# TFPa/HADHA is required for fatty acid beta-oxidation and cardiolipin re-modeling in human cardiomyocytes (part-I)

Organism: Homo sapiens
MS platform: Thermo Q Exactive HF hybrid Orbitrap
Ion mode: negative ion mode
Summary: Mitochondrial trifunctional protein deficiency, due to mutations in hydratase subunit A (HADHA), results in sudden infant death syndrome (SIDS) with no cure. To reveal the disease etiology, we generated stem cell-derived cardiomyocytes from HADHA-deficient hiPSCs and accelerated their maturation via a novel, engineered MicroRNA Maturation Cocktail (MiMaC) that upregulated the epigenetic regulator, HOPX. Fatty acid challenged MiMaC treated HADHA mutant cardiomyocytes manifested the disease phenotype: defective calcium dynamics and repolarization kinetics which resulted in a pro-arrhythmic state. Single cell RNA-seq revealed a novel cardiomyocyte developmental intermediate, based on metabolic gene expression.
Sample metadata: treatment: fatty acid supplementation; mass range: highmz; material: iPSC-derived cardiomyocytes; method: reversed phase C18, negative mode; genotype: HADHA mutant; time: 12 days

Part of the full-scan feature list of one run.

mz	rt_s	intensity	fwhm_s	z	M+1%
1770.6098	252	3.2e4	2	1	82
1634.5077	252	3.2e4	2	1	74
1665.1014	252	3.1e4	3	-	-
1992.2471	252	3.0e4	3	-	-
1693.0523	252	2.7e4	3	-	-
1940.2503	252	2.5e4	3	-	-
1345.7570	252	2.3e4	3	-	-
1201.7186	252	1.7e5	3	1	67
1998.2454	253	2.7e4	3	1	72
1583.0522	253	1.7e5	3	1	87
1474.0868	253	1.6e5	3	1	96
1772.1072	253	1.4e5	2	1	87
1907.2516	253	9.5e4	3	1	108
1343.7438	253	9.1e4	3	1	66
1520.0428	253	8.8e4	2	1	104
1622.0913	253	7.7e4	3	1	90
1618.0815	253	7.7e4	2	-	-
1533.0397	253	7.1e4	3	1	89
1581.0350	253	6.8e4	3	1	91
1965.2595	253	6.6e4	2	1	119
1329.7273	253	6.0e4	3	1	70
1597.0793	253	5.5e4	4	-	-
1547.8392	253	5.2e4	2	1	112
1605.0304	253	5.2e4	2	-	-
1542.0494	253	4.8e4	3	1	63
1771.1082	253	4.8e4	2	-	-
1642.0867	253	4.7e4	2	1	85
1577.9836	253	4.5e4	2	2	188
1989.2533	253	4.2e4	3	-	-
1621.0886	253	3.8e4	3	-	-
1952.2595	253	3.7e4	2	-	-
1628.0046	253	3.5e4	3	-	-
1781.0938	253	3.4e4	2	2	122
1297.8769	253	3.3e4	2	1	79
1783.1056	253	3.1e4	3	-	-
1965.7696	253	3.0e4	2	2	262
1976.7599	253	2.5e4	2	1	99
1993.2390	253	2.5e4	3	1	83
1603.0081	253	2.4e4	4	1	94
1928.2679	253	2.4e4	2	1	96
1589.4906	253	2.4e4	2	1	65
1235.6566	253	2.2e4	3	1	73
1559.0540	253	1.7e5	3	1	95
1568.0533	253	7.3e4	3	1	80
1387.9385	253	6.4e4	4	1	57
1548.3123	253	5.9e4	2	1	94
1880.2891	253	5.8e4	4	1	119
1652.0596	253	5.7e4	3	1	108
1544.8705	253	5.5e4	4	1	84
1203.7245	253	4.6e4	3	-	-
1265.7137	253	4.0e4	3	-	-
1991.2599	253	3.4e4	3	-	-
1764.0742	253	3.4e4	3	1	95
1449.0517	253	3.1e4	2	-	-
1420.0723	253	2.9e4	2	1	88
1712.1191	253	2.9e4	4	-	-
1674.0930	253	2.5e4	4	-	-
1939.2500	253	2.3e4	3	-	-
1549.3800	253	2.2e4	2	-	-
1668.0881	253	5.0e4	2	-	-
1756.1161	253	4.3e4	2	1	112
1593.0437	253	3.7e4	3	-	-
1556.0916	253	2.7e4	3	1	82
1666.0839	254	6.6e4	3	1	105
1386.9361	254	6.2e4	4	-	-
1883.2546	254	6.2e4	3	1	109
1450.0809	254	5.8e4	3	1	60
1629.0195	254	3.4e4	5	-	-
1508.0364	254	3.1e4	3	-	-
1578.0906	254	2.8e4	5	-	-
1608.0599	254	1.6e5	2	1	114
1585.0683	254	1.1e5	3	1	126
1630.0380	254	6.1e4	3	1	108
1649.1125	254	4.4e4	2	-	-
1487.0862	254	3.9e4	3	1	87
1627.0998	254	2.4e4	2	1	72
1510.0569	254	2.3e4	1	-	-
1257.7758	255	5.1e4	3	1	34
1255.7686	255	1.5e5	3	1	73
1277.7136	255	1.2e5	3	1	66
1304.7347	255	3.5e4	3	1	71
1293.8060	255	3.0e4	3	1	67
1323.7423	255	2.7e4	3	1	71
1369.7474	255	2.3e4	3	1	77
1287.7463	256	7.0e4	4	1	73
1244.7466	256	4.5e4	3	1	28
1490.0353	256	2.3e4	6	1	88
1527.0637	256	1.6e5	4	1	84
1588.0509	256	9.0e4	4	-	-
1690.1072	256	2.5e4	2	-	-
1667.0417	256	2.3e4	2	-	-
1526.0473	256	2.9e4	3	-	-
1643.0913	257	2.8e4	3	-	-
1517.0641	257	1.2e5	3	1	55
1552.0624	257	9.1e4	2	1	131
1567.0781	257	1.4e5	2	1	56
1493.0199	257	2.4e4	3	-	-
1207.7605	257	8.7e4	4	1	34
1709.0955	257	3.5e4	4	-	-
1667.0211	257	2.6e4	3	-	-
1555.0888	258	3.2e4	3	-	-
1449.9951	258	2.2e4	3	1	43
1768.0725	258	8.5e4	4	1	102
1664.0928	258	5.9e4	3	-	-
1492.0221	258	2.7e4	3	-	-
1619.0327	258	3.5e4	6	-	-
1516.0582	258	1.3e5	4	-	-
1720.0724	258	1.2e5	5	-	-
1645.0526	258	1.2e5	5	-	-
1513.0287	258	1.1e5	3	-	-
1796.1021	258	1.0e5	4	-	-
1794.0881	258	8.7e4	5	-	-
1718.0555	258	7.5e4	4	-	-
1620.0407	258	5.7e4	5	-	-
1504.0611	258	5.6e4	4	-	-
1466.0463	258	4.9e4	4	1	77
1512.0217	258	4.8e4	3	-	-
1742.0528	258	4.3e4	5	-	-
1692.0322	258	4.0e4	3	-	-
1488.0189	258	3.4e4	5	-	-
1398.9809	258	2.4e4	3	1	89
1462.0078	258	2.2e4	3	-	-
1489.0247	259	3.3e4	5	-	-
1818.0900	259	2.6e4	3	1	96
1498.0678	259	2.4e4	2	-	-
1313.7707	260	2.5e4	2	-	-
1514.0371	260	1.4e5	4	1	85
1574.1013	260	1.3e5	3	1	92
1719.0630	260	1.2e5	3	-	-
1797.1094	260	8.9e4	4	-	-
1795.0926	260	8.5e4	4	-	-
1820.1036	260	7.7e4	3	1	105
1668.0268	260	5.6e4	3	-	-
1499.0809	260	5.2e4	3	1	86
1536.0179	260	4.1e4	9	1	101
1643.0185	260	3.4e4	2	1	141
1741.0422	260	2.8e4	3	-	-
1470.0090	260	2.6e4	5	-	-
1555.9944	260	2.5e4	5	-	-
1451.0879	260	2.3e4	2	1	68
1656.1051	260	2.2e4	1	-	-
1538.0407	260	1.2e5	6	-	-
1600.1141	260	9.1e4	3	1	76
1766.0541	260	3.8e4	4	1	87
1493.0649	260	2.3e4	3	-	-
1545.0623	260	3.1e4	2	-	-
1523.0809	261	6.4e4	2	-	-
1621.0511	261	1.9e5	4	1	109
1524.0855	261	1.9e5	2	1	71
1669.0464	261	1.1e5	6	-	-
1743.0631	261	9.5e4	3	-	-
1570.0240	261	7.0e4	2	-	-
1624.0831	261	5.7e4	3	-	-
1546.0463	261	5.2e4	3	1	74
1496.0225	261	5.0e4	4	1	103
1480.9815	261	3.7e4	3	-	-
1530.9925	261	3.4e4	4	-	-
1446.0054	261	2.7e4	2	1	84
1456.9793	261	2.7e4	3	-	-
1471.0042	261	2.6e4	3	1	85
1492.0592	261	2.3e4	5	-	-
1692.1194	261	6.5e4	3	-	-
1556.1064	261	5.4e4	2	-	-
1715.0176	261	4.5e4	3	1	94
1593.0075	261	3.8e4	2	1	132
1604.0925	262	3.5e4	2	1	84
1289.7402	262	7.8e4	2	1	46
1518.0794	262	5.3e4	2	1	101
1555.0890	262	5.1e4	3	-	-
1557.1137	262	4.9e4	2	1	34
1464.0241	262	4.8e4	2	1	99
1644.0130	262	3.3e4	1	-	-
1961.2466	262	2.8e4	2	1	75
1644.5114	262	2.8e4	1	-	-
1420.4105	262	2.4e4	1	1	111
1572.0416	262	1.8e5	3	1	55
1508.0048	262	1.3e5	3	1	85
1257.7833	262	1.1e5	3	1	80
1353.7501	262	1.1e5	2	1	84
1307.7440	262	1.1e5	2	1	68
1481.9900	262	9.8e4	3	1	84
1619.1111	262	9.1e4	2	-	-
1367.7655	262	8.2e4	2	1	74
1293.7294	262	6.7e4	1	1	65
1955.2699	262	5.3e4	1	1	99
1339.7311	262	3.7e4	1	-	-
1582.1268	262	3.6e4	2	-	-
1548.0450	262	3.4e4	3	-	-
1505.0675	262	2.8e4	2	1	59
1394.8988	262	2.8e4	1	2	154
1323.7115	262	2.7e4	2	1	47
1673.3438	262	2.6e4	3	-	-
1455.9725	262	2.2e4	3	-	-
1207.7648	263	6.9e4	2	1	62
1490.0392	263	4.0e4	2	1	107
1632.1532	263	3.1e4	2	-	-
1593.0900	263	3.1e4	2	-	-
1606.1197	263	3.0e4	3	-	-
1597.0496	263	1.8e5	2	1	101
1715.1254	263	1.7e5	3	1	58
1522.0367	264	9.9e4	2	-	-
1760.1068	264	9.7e4	2	-	-
1740.0760	265	2.0e5	3	-	-
1771.6528	265	1.4e5	4	1	112
1757.0806	265	1.1e5	3	1	89
1505.9918	265	8.1e4	4	-	-
1601.0540	266	8.6e4	3	1	118
1825.1342	267	1.8e5	2	1	44
1394.7965	267	1.0e5	3	1	34
1824.1328	268	9.9e4	3	-	-
1719.0624	268	1.8e5	3	1	105
1393.9727	268	1.3e5	3	1	73
1546.0529	268	1.1e5	3	1	97
1632.0526	268	1.1e5	5	1	88
1466.0881	268	8.4e4	2	1	118
1506.0875	268	8.3e4	2	-	-
1477.0462	268	7.8e4	3	1	98
1461.0139	268	7.8e4	3	1	87
1395.2958	268	7.6e4	3	-	-
1656.0550	268	7.3e4	3	1	123
1464.0143	268	5.0e4	2	1	72
1508.0061	268	4.2e4	5	-	-
1272.8609	268	4.1e4	2	1	26
1668.1142	269	1.6e5	4	1	40
1257.7833	269	1.5e5	4	1	92
1527.0637	269	1.5e5	3	1	93
1251.7611	269	1.0e5	3	1	83
1553.0790	269	1.8e5	3	1	103
1495.8180	269	1.1e5	2	-	-
1690.1288	269	1.1e5	3	-	-
1644.0396	269	8.9e4	3	1	156
1490.0384	269	6.4e4	5	1	103
1497.8259	269	3.8e4	2	-	-
1489.0397	269	3.0e4	2	-	-
1503.0635	270	1.8e5	3	1	88
1695.0601	270	1.2e5	5	-	-
1589.0643	270	1.2e5	6	-	-
1581.0228	270	1.1e5	3	-	-
1301.0241	270	9.9e4	3	1	70
1514.0333	270	8.4e4	3	-	-
1360.9188	270	6.3e4	4	1	100
1474.0373	270	6.2e4	3	-	-
1428.9974	270	5.5e4	2	1	32
1311.7777	270	3.9e4	2	1	82
1395.0614	270	3.5e4	4	-	-
1810.3092	270	2.8e4	2	1	139
1227.7770	270	2.7e4	1	-	-
1319.8750	270	2.6e4	2	-	-
1396.9856	270	2.4e4	2	-	-
1531.0097	270	4.0e4	4	-	-
1607.0481	271	7.3e4	3	-	-
1557.0284	271	4.0e4	4	-	-
1703.1103	271	3.1e4	4	-	-
1519.0508	271	3.0e4	3	1	82
1671.0577	271	1.8e5	4	1	78
1646.0501	271	1.7e5	6	-	-
1696.0701	271	1.5e5	5	-	-
1834.1962	271	1.5e5	3	1	99
1771.1945	271	1.3e5	2	1	70
1620.0428	271	1.2e5	7	1	101
1860.2118	271	1.1e5	2	1	109
1702.1093	271	9.1e4	5	-	-
1602.0790	271	6.1e4	6	-	-
1885.2157	271	6.0e4	2	1	114
1225.7751	271	5.9e4	4	1	69
1209.7823	271	5.5e4	3	1	86
1485.0123	271	4.6e4	7	-	-
1595.0253	271	4.4e4	3	-	-
1883.1986	271	4.1e4	2	1	72
1678.1147	271	3.5e4	6	-	-
1658.0887	271	3.1e4	3	-	-
1856.1809	271	2.9e4	2	1	136
1307.8818	271	2.2e4	1	-	-
1811.2007	272	9.4e4	3	1	64
1644.1152	272	8.8e4	7	-	-
1784.1824	272	6.9e4	2	1	99
1909.2186	272	5.7e4	2	1	122
1683.1036	272	5.1e4	4	-	-
1570.0208	272	4.3e4	3	1	105
1709.1237	272	4.1e4	4	1	114
1734.1331	272	3.8e4	2	1	81
1669.0365	272	3.5e4	2	-	-
1283.7991	272	3.2e4	4	-	-
1758.1293	272	2.7e4	2	1	112
1882.1943	272	3.0e4	2	-	-
1684.1065	272	5.4e4	3	1	95
1645.1270	272	3.7e4	3	-	-
1864.2380	272	3.0e4	3	-	-
1681.0980	272	2.4e4	3	-	-
1692.0264	272	2.3e4	2	1	124
1761.1410	272	2.1e4	2	-	-
1810.1973	273	9.3e4	3	-	-
1605.1001	273	4.6e4	3	-	-
1653.1102	273	4.2e4	5	-	-
1539.1143	273	2.9e4	2	-	-
1284.8031	273	2.6e4	4	1	31
1631.1117	273	2.3e4	2	-	-
1832.1819	273	2.7e4	3	1	101
1629.0995	273	2.4e4	3	-	-
1205.7514	273	2.3e4	3	1	74
1865.2450	273	2.6e4	3	1	53
1458.9994	273	2.4e4	7	-	-
1621.1294	273	3.5e4	1	-	-
1619.1102	273	1.8e5	7	-	-
1251.7577	273	2.7e4	3	1	79
1630.1045	273	2.5e4	4	-	-
1632.1253	274	3.4e4	2	-	-
1578.0754	274	7.0e4	3	1	95
1606.1074	274	5.1e4	4	1	69
1603.0868	274	3.6e4	3	1	143
1654.1208	274	2.7e4	3	1	96
1670.1330	274	3.0e4	3	-	-
1550.0610	274	1.8e5	8	1	59
1555.0857	274	1.4e5	3	-	-
1621.0300	274	1.0e5	1	-	-
1596.0278	274	9.9e4	6	1	100
1564.0587	274	8.9e4	4	1	66
1526.0395	274	3.7e4	5	-	-
1531.0835	274	3.1e4	3	1	46
1682.0904	274	2.4e4	4	-	-
1544.0798	274	1.4e5	7	1	54
1607.0510	274	2.6e4	2	-	-
1552.0559	274	5.5e4	3	-	-
1492.0320	275	3.9e4	2	1	109
1556.0928	275	1.2e5	2	1	59
1227.7581	275	1.1e5	3	-	-
1571.1097	275	8.1e4	3	-	-
1224.7660	275	6.0e4	6	-	-
1287.7793	275	5.3e4	3	-	-
1464.0750	275	7.5e4	1	-	-
1277.8115	275	7.0e4	3	1	76
1465.0770	275	1.6e5	1	-	-
1467.0751	275	8.0e4	1	1	39
1228.7615	275	7.7e4	2	1	41
1223.7622	275	7.5e4	6	-	-
1288.7831	275	3.6e4	2	1	35
1672.1398	275	2.9e4	2	-	-
1596.1244	275	2.7e4	2	1	69
1511.0799	275	1.3e5	1	1	89
1485.0659	275	3.9e4	1	1	93
1529.1331	276	9.0e4	2	1	86
1588.1178	276	8.6e4	2	1	86
1559.1008	276	6.4e4	2	1	77
1386.9357	276	2.3e4	3	1	99
1487.6115	276	2.2e4	2	-	-
1498.1087	276	3.1e4	2	-	-
1501.1105	276	3.0e4	2	-	-
1864.8884	276	3.0e4	1	1	95
1877.3912	276	2.1e4	2	-	-
1473.6087	276	9.1e4	3	-	-
1839.8974	276	3.8e4	3	1	83
1852.8976	276	3.1e4	2	1	72
1499.6152	276	2.9e4	2	2	126
1853.3965	276	2.8e4	2	1	80
1522.1147	276	2.3e4	2	1	101
1458.6126	276	1.7e5	4	2	162
1440.1073	276	1.4e5	5	1	94
1797.8961	276	1.2e5	4	2	207
1471.6184	276	9.7e4	5	2	180
1836.8990	276	9.3e4	5	2	113
1433.6045	276	9.1e4	4	2	156
1600.1543	276	6.6e4	2	1	77
1565.1246	276	6.0e4	2	1	53
1844.9105	276	5.1e4	4	1	41
1439.0612	276	4.9e4	3	-	-
1527.1191	276	4.2e4	2	1	90
1574.1282	276	4.1e4	2	1	82
1405.1343	276	3.9e4	5	-	-
1485.1024	276	3.6e4	2	2	163
1462.1090	276	3.5e4	4	-	-
1840.3919	276	3.5e4	2	1	69
1865.3981	276	3.3e4	2	-	-
1508.1765	276	2.7e4	5	-	-
1526.1326	276	2.6e4	3	-	-
1869.4059	276	2.2e4	5	1	91
1594.1572	277	8.3e4	4	-	-
1449.1010	277	7.8e4	5	-	-
1319.0381	277	7.1e4	5	1	77
1844.4146	277	7.0e4	4	1	48
1856.4185	277	4.8e4	4	2	126
1831.9081	277	4.3e4	4	1	64
1415.0606	277	3.1e4	2	1	77
1466.6243	277	3.0e4	3	-	-
1859.4133	277	2.9e4	2	1	64
1791.8840	277	2.6e4	4	-	-
1806.4021	277	2.6e4	4	1	54
1792.3905	277	2.4e4	4	1	88
1334.0575	277	2.4e4	5	-	-
1849.4124	277	6.7e4	5	2	180
1779.4089	277	5.7e4	4	1	37
1779.9135	277	3.0e4	4	-	-
1874.4117	277	2.6e4	5	1	86
1869.9089	277	2.2e4	2	1	89
1803.4163	277	9.9e4	4	1	69
1786.9099	277	8.5e4	4	-	-
1776.8898	277	3.9e4	3	2	251
1819.9045	277	2.4e4	5	-	-
1802.9178	278	1.4e5	4	1	55
1836.4086	278	1.2e5	4	-	-
1786.4024	278	1.2e5	4	1	57
